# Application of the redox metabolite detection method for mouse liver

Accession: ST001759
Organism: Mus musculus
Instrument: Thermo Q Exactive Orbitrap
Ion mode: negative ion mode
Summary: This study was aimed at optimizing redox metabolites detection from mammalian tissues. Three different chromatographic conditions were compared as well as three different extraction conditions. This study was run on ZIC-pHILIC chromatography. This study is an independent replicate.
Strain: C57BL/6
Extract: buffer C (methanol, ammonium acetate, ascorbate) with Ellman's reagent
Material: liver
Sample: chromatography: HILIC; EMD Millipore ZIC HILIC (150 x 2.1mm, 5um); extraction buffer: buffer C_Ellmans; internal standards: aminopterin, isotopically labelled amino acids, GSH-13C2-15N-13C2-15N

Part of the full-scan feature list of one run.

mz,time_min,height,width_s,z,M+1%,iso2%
143.108,11.05,7.4e5,98,-,-,-
91.022,11.05,5.5e5,15,-,-,-
362.051,11.16,8.8e5,14,1,13,2
135.971,11.16,5.9e5,24,-,-,-
394.966,11.27,1.5e7,4,1,16,8
259.022,11.27,1.1e6,14,1,8,-
306.986,11.27,1.1e6,4,1,10,8
91.022,11.27,5.0e5,11,-,-,-
89.024,11.41,3.7e5,13,1,4,-
394.966,11.52,8.5e6,8,1,16,8
306.986,11.52,5.6e5,8,1,13,10
88.988,11.67,1.3e6,13,1,2,-
288.950,11.67,6.5e5,12,-,-,-
135.971,11.67,5.5e5,20,-,-,-
210.972,11.67,4.0e5,15,-,-,-
395.969,11.76,1.5e6,5,-,-,-
306.985,11.76,6.2e5,5,-,-,-
91.022,11.81,5.4e5,20,-,-,-
89.024,11.81,4.0e5,48,-,-,-
394.966,11.85,1.7e7,4,1,17,8
306.985,11.85,1.3e6,4,1,13,9
611.147,11.85,8.2e5,13,1,28,9
305.069,11.85,4.5e5,11,2,29,-
257.981,11.85,4.3e5,4,1,12,9
96.960,11.85,3.9e5,18,-,-,-
106.996,11.92,5.3e5,15,-,-,-
91.022,12.03,5.6e5,9,-,-,-
108.004,12.03,4.1e5,13,1,9,-
115.076,12.03,3.6e5,11,-,-,-
94.981,12.14,2.2e6,81,-,-,-
106.996,12.14,1.2e6,13,1,7,-
152.989,12.14,9.8e5,24,1,6,6
123.999,12.14,9.1e5,22,1,7,-
151.994,12.14,4.4e5,22,-,-,-
122.991,12.14,4.3e5,15,1,6,-
197.976,12.14,4.3e5,24,-,-,-
115.076,12.14,3.9e5,92,-,-,-
197.987,12.18,6.2e7,26,1,7,5
153.997,12.18,7.9e6,26,1,6,4
458.903,12.18,5.1e5,53,1,20,-
219.969,12.18,3.8e5,24,1,11,-
197.978,12.21,3.9e5,17,-,-,-
106.996,12.32,1.1e6,13,-,-,-
135.971,12.40,4.9e5,33,-,-,-
394.966,12.47,1.3e7,4,1,15,8
175.025,12.47,6.4e6,9,1,7,1
306.986,12.47,9.5e5,4,1,12,7
257.982,12.47,4.0e5,5,1,11,30
394.965,12.67,1.1e7,5,1,15,8
306.985,12.67,8.1e5,5,1,14,-
91.022,12.80,5.4e5,35,-,-,-
394.965,12.93,9.5e6,11,1,16,8
306.985,12.93,6.6e5,10,1,12,8
135.971,12.94,4.6e5,11,-,-,-
135.971,13.09,4.3e5,7,-,-,-
135.971,13.20,4.2e5,18,-,-,-
91.022,13.24,5.1e5,20,-,-,-
394.966,13.58,2.7e7,3,1,18,8
306.985,13.58,2.2e6,3,1,12,10
257.981,13.58,8.1e5,3,1,13,9
175.025,13.60,5.5e6,13,1,6,1
153.997,13.60,1.6e6,11,1,6,4
91.022,13.60,5.1e5,13,-,-,-
135.971,13.60,4.8e5,15,-,-,-
91.022,13.71,4.9e5,7,-,-,-
394.966,13.97,1.3e7,4,1,16,8
94.981,13.97,1.9e6,186,-,-,-
306.986,13.97,1.1e6,4,1,11,9
135.971,13.97,4.1e5,21,-,-,-
257.982,13.97,3.6e5,5,-,-,-
89.024,14.03,4.1e5,104,-,-,-
175.025,14.05,4.6e6,13,-,-,-
172.958,14.08,5.3e5,255,-,-,-
89.024,14.15,4.3e5,7,-,-,-
115.076,14.18,4.0e5,23,1,8,-
91.022,14.20,5.7e5,19,-,-,-
394.965,14.23,1.1e8,3,1,17,8
306.985,14.23,9.7e6,3,1,13,9
153.997,14.23,7.9e6,6,1,7,4
790.942,14.23,6.9e6,6,1,34,24
257.981,14.23,6.2e6,3,1,13,27
197.987,14.23,1.8e6,6,-,-,-
169.992,14.23,1.7e6,6,1,5,6
138.986,14.23,1.0e6,6,-,-,-
152.989,14.23,9.8e5,6,-,-,-
364.991,14.23,7.5e5,3,1,20,11
260.993,14.23,6.7e5,3,1,12,14
276.987,14.23,6.3e5,3,-,-,-
229.986,14.23,6.3e5,3,1,9,12
321.985,14.23,6.0e5,3,1,11,5
426.937,14.23,5.2e5,3,1,12,13
350.976,14.23,4.2e5,3,1,15,6
91.022,14.40,4.9e5,9,-,-,-
175.025,14.53,3.0e6,6,1,7,-
135.971,14.53,4.1e5,6,-,-,-
91.022,14.58,4.7e5,8,-,-,-
91.022,14.71,4.9e5,8,-,-,-
281.249,14.83,1.0e6,3,1,20,-
279.233,14.83,6.4e5,3,1,18,-
91.022,14.88,4.8e5,11,-,-,-
135.971,14.91,3.6e5,6,-,-,-
153.997,14.98,2.0e6,8,1,6,5
169.992,14.98,4.7e5,8,-,-,-
394.965,15.00,3.4e7,5,1,17,8
306.985,15.01,2.7e6,5,1,12,9
790.942,15.01,1.4e6,5,-,-,-
257.981,15.01,1.2e6,5,1,13,27
91.022,15.13,5.3e5,15,-,-,-
394.965,15.21,8.6e6,5,1,17,8
306.985,15.21,5.5e5,6,1,17,9
135.971,15.26,3.6e5,18,-,-,-
89.024,15.46,3.9e5,17,-,-,-
89.024,15.94,3.7e5,11,-,-,-
91.022,15.96,5.1e5,9,-,-,-
89.024,16.14,4.0e5,12,-,-,-
394.965,16.16,1.1e7,3,1,16,8
306.985,16.16,8.0e5,3,1,11,7
153.997,16.16,6.8e5,6,-,-,-
91.022,16.21,4.8e5,5,-,-,-
91.022,16.34,4.7e5,8,-,-,-
89.024,16.42,3.6e5,26,-,-,-
91.022,16.44,4.9e5,15,1,4,-
394.965,16.59,2.7e7,3,1,16,8
175.025,16.59,8.9e6,8,1,7,1
197.987,16.59,2.3e6,6,1,7,5
306.985,16.59,2.2e6,3,1,13,8
153.997,16.59,1.9e6,6,1,6,-
257.981,16.59,9.8e5,3,1,11,6
135.971,16.59,4.5e5,24,-,-,-
169.992,16.59,3.7e5,6,-,-,-
91.022,16.82,4.6e5,12,-,-,-
394.965,16.89,3.3e7,3,-,-,-
396.960,16.89,2.7e6,3,-,-,-
197.987,16.89,2.6e6,12,1,8,-
306.985,16.89,2.4e6,3,1,14,-
153.997,16.89,2.2e6,11,-,-,-
257.982,16.89,1.1e6,3,1,12,-
176.028,16.89,5.9e5,9,-,-,-
135.971,16.89,5.7e5,9,-,-,-
169.992,16.89,4.4e5,11,-,-,-
259.984,16.89,4.1e5,3,-,-,-
135.030,16.89,3.9e5,47,-,-,-
175.025,16.97,9.0e6,9,-,-,-
257.981,16.97,6.8e5,4,1,13,8
395.968,16.99,4.0e6,4,-,-,-
306.985,16.99,1.8e6,4,1,12,10
91.022,17.04,5.0e5,9,-,-,-
394.966,17.19,1.2e7,3,1,16,8
306.986,17.19,8.3e5,3,1,13,9
394.966,17.35,1.0e7,5,1,16,9
306.986,17.35,7.5e5,5,-,-,-
91.022,17.35,4.9e5,11,1,3,5
91.022,17.52,4.9e5,9,-,-,-
394.966,17.62,1.4e7,3,1,15,8
306.986,17.62,1.0e6,3,1,11,9
257.982,17.62,3.9e5,3,1,12,27
175.025,17.75,5.1e6,6,1,7,-
394.965,17.89,1.2e7,5,1,17,8
306.986,17.89,8.5e5,5,1,11,8
91.022,17.90,4.4e5,6,-,-,-
91.022,18.05,4.8e5,12,-,-,-
91.022,18.28,4.6e5,6,1,2,-
394.966,18.33,2.5e6,13,1,16,9
91.022,18.40,4.2e5,9,-,-,-
394.966,18.65,4.2e6,3,1,15,8
175.025,18.65,1.9e6,6,-,-,-
394.965,18.78,4.0e6,3,1,16,9
175.025,18.78,1.3e6,6,1,8,-
91.022,18.83,4.7e5,14,-,-,-
94.981,19.13,1.2e6,32,-,-,-
394.965,19.21,1.6e6,5,1,16,8
175.025,19.21,1.1e6,6,-,-,-
91.022,19.31,4.4e5,9,-,-,-
394.966,19.33,1.1e6,6,1,16,9
89.024,19.33,3.6e5,44,-,-,-
175.025,19.36,8.2e5,6,-,-,-
122.968,19.48,6.2e5,17,-,-,-
91.022,19.48,4.6e5,14,-,-,-
89.024,19.48,3.6e5,11,-,-,-
394.966,19.53,9.6e5,5,1,14,8
440.861,19.56,5.1e5,43,-,-,-
162.960,19.63,1.0e6,42,-,-,-
122.968,19.63,7.1e5,9,-,-,-
140.978,19.68,8.2e5,38,-,-,-
347.886,19.70,5.7e5,37,-,-,-
100.986,19.71,1.9e6,41,-,-,-
400.868,19.71,1.4e6,41,-,-,-
188.939,19.71,7.7e5,47,-,-,-
206.950,19.71,5.6e5,47,-,-,-
367.882,19.71,5.2e5,37,-,-,-
506.832,19.71,3.5e5,41,-,-,-
89.024,19.71,3.5e5,18,-,-,-
394.966,19.73,3.7e6,3,1,16,8
294.904,19.73,5.9e5,46,-,-,-
175.025,19.73,5.7e5,6,-,-,-
612.799,19.73,5.2e5,36,-,-,-
153.997,19.73,4.3e5,6,-,-,-
306.985,19.73,3.6e5,3,-,-,-
228.932,19.81,1.3e6,47,-,-,-
334.896,19.81,9.5e5,45,-,-,-
91.022,19.81,4.6e5,14,-,-,-
394.965,19.86,2.4e6,3,1,17,8
394.965,19.91,2.4e6,3,1,16,-
175.025,19.91,1.8e6,8,-,-,-
91.022,19.99,4.0e5,6,-,-,-
91.022,20.14,4.2e5,11,-,-,-
175.025,20.16,1.1e6,11,1,5,-
116.960,20.16,6.9e5,9,-,-,-
394.966,20.18,2.3e6,3,1,15,8
116.960,20.26,9.9e5,6,-,-,-
220.887,20.39,5.2e5,44,-,-,-
91.022,20.46,4.3e5,15,-,-,-
72.970,20.46,3.7e5,21,-,-,-
236.861,20.51,4.2e5,30,-,-,-
394.966,20.59,1.6e6,5,1,17,8
175.025,20.59,7.0e5,8,1,5,-
116.960,20.64,1.5e6,23,1,1,-
160.949,20.64,4.2e5,38,-,-,-
91.022,20.66,4.5e5,6,-,-,-
116.960,20.71,1.2e6,12,-,-,-
394.965,20.83,1.1e6,5,1,17,9
